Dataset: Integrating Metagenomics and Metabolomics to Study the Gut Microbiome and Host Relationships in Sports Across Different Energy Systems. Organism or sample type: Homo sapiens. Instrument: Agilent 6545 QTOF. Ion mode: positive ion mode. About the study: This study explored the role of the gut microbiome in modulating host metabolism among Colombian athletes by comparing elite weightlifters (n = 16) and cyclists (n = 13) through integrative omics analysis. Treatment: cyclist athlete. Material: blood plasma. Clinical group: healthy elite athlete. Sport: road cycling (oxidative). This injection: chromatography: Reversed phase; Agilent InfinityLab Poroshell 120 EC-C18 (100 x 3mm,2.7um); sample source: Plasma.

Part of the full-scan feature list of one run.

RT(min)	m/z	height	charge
16.89	612.506	1.8e4	1
16.93	568.480	2.1e4	1
16.93	685.437	1.1e4	1
16.94	708.513	1.4e4	1
16.96	665.462	2.9e4	-
16.96	524.453	1.8e4	1
16.96	366.374	1.3e4	1
16.98	729.592	3.2e4	1
16.98	480.427	1.5e4	1
16.99	522.599	2.1e4	1
16.99	419.374	1.2e4	-
16.99	547.436	1.0e4	-
17.01	682.547	1.0e4	1
17.04	663.456	2.9e5	1
17.04	520.437	6.7e4	1
17.06	566.413	9.6e4	1
17.06	680.482	3.5e4	1
17.06	764.541	2.2e4	1
17.06	565.404	2.1e4	-
17.06	564.398	1.8e4	-
17.06	638.522	1.2e4	1
17.06	674.531	1.0e4	-
17.07	595.495	2.6e4	1
17.09	594.495	1.4e4	-
17.11	584.265	5.6e5	-
17.11	585.270	4.5e5	1
17.11	299.140	3.9e5	1
17.11	581.240	7.9e4	1
17.11	283.108	7.5e4	1
17.11	668.621	6.6e4	1
17.11	583.254	3.8e4	-
17.11	1042.688	3.0e4	1
17.11	286.132	2.9e4	1
17.11	607.253	2.4e4	1
17.11	603.223	2.1e4	1
17.11	241.097	1.3e4	-
17.11	295.108	1.2e4	-
17.12	610.185	5.5e4	1
17.12	550.469	1.3e4	1
17.14	332.332	1.3e4	-
17.14	506.441	1.2e4	1
17.16	763.595	1.1e4	-
17.17	780.555	7.1e5	1
17.17	782.569	2.9e5	-
17.17	808.585	1.8e5	1
17.17	804.554	4.6e4	1
17.17	832.585	4.1e4	1
17.17	802.538	3.9e4	1
17.17	796.527	3.7e4	1
17.17	828.553	3.1e4	1
17.17	788.559	2.8e4	1
17.17	830.567	2.0e4	1
17.17	673.529	2.0e4	-
17.17	790.573	1.7e4	1
17.17	575.467	1.6e4	1
17.17	798.539	1.3e4	1
17.17	809.650	1.1e4	-
17.17	694.635	1.1e4	1
17.19	519.403	3.8e4	1
17.19	638.610	1.6e4	1
17.19	565.404	1.6e4	-
17.19	564.398	1.2e4	-
17.21	786.660	5.3e4	-
17.24	617.477	4.0e4	-
17.24	577.484	2.4e4	1
17.31	298.348	2.6e4	-
17.31	355.070	1.4e4	-
17.32	776.233	1.4e4	1
17.34	149.023	2.8e5	1
17.34	121.028	2.8e4	-
17.34	413.267	2.5e4	1
17.34	121.051	2.5e4	-
17.34	167.034	1.5e4	-
17.36	568.429	5.4e4	1
17.36	391.285	2.3e4	1
17.36	618.480	1.7e4	-
17.39	566.414	1.1e4	-
17.40	924.271	2.4e4	1
17.40	473.319	1.8e4	-
17.42	547.521	1.8e4	1
17.44	880.478	2.8e4	1
17.44	312.327	1.8e4	-
17.44	854.574	1.1e4	-
17.45	908.509	1.0e4	1
17.47	832.242	3.0e5	1
17.49	304.301	2.1e4	-
17.49	270.316	1.3e4	-
17.52	339.347	8.1e5	1
17.52	675.679	3.3e5	1
17.52	321.316	1.1e5	1
17.52	303.306	2.6e4	-
17.52	240.233	2.4e4	-
17.52	268.264	2.1e4	1
17.52	184.170	2.0e4	-
17.52	254.249	1.9e4	1
17.52	128.107	1.9e4	-
17.52	198.186	1.9e4	-
17.52	212.202	1.8e4	1
17.52	282.280	1.8e4	-
17.52	156.139	1.6e4	-
17.52	142.123	1.6e4	-
17.52	170.154	1.5e4	-
17.52	69.070	1.5e4	-
17.52	296.296	1.5e4	-
17.52	97.101	1.4e4	-
17.52	406.330	1.3e4	1
17.52	776.233	1.3e4	1
17.52	135.117	1.1e4	-
17.52	100.076	1.0e4	-
17.54	226.217	2.1e4	-
17.54	114.092	2.0e4	-
17.54	109.101	1.1e4	-
17.55	338.345	1.4e6	-
17.59	836.239	4.9e4	1
17.62	459.303	7.6e4	1
17.62	403.240	1.5e4	-
17.62	476.330	1.3e4	1
17.65	756.556	5.3e4	1
17.65	832.586	2.1e4	1
17.67	689.561	4.0e4	1
17.67	778.539	1.7e4	-
17.70	781.558	9.4e4	-
17.70	702.214	1.9e4	1
17.70	788.559	1.3e4	1
17.72	415.037	2.8e4	1
17.73	536.167	4.2e5	1
17.73	519.140	7.8e4	1
17.73	503.108	7.4e4	1
17.73	281.052	5.7e4	1
17.73	796.527	2.4e4	1
17.73	824.558	1.0e4	-
17.75	149.045	1.8e4	-
17.77	808.585	1.2e5	1
17.77	758.644	9.7e4	-
17.78	786.603	5.5e5	1
17.78	768.591	6.8e4	1
17.78	760.647	6.1e4	-
17.78	813.621	2.2e4	-
17.78	792.591	2.0e4	1
17.80	784.587	4.4e5	1
17.80	766.576	9.4e4	1
17.80	796.618	2.5e4	-
17.80	619.492	1.9e4	1
17.80	745.594	1.4e4	1
17.82	804.553	5.6e4	1
17.82	794.607	4.6e4	1
17.82	742.576	1.8e4	1
17.82	798.540	1.2e4	1
17.83	784.648	4.6e4	1
17.83	369.352	1.2e4	-
17.87	782.572	6.9e5	1
17.87	744.590	2.8e4	-
17.87	637.469	1.1e4	2
17.87	772.619	1.0e4	-
17.90	98.961	6.3e4	-
17.90	100.957	2.1e4	1
17.90	57.935	1.4e4	-
17.90	85.941	1.2e4	-
17.92	860.499	1.1e4	1
17.93	615.456	1.3e4	2
17.98	478.330	1.2e4	-
18.03	75.946	2.9e4	-
18.05	77.941	1.3e4	-
18.05	593.443	1.1e4	2
18.11	116.972	1.2e4	-
18.97	89.940	1.6e4	-
19.02	453.784	1.7e4	1
19.15	71.929	3.8e4	-
19.48	105.935	3.2e4	-
19.52	99.948	1.2e5	-
19.52	88.932	4.5e4	-
19.52	190.872	1.5e4	-
19.53	72.937	2.6e5	-
19.53	70.942	1.7e4	-
19.53	106.942	1.3e4	-
19.53	246.862	1.3e4	-
19.55	73.945	4.2e4	-
19.55	81.938	3.6e4	-
19.58	55.935	2.4e4	-
19.58	113.964	1.7e4	-
19.60	90.948	6.6e4	-
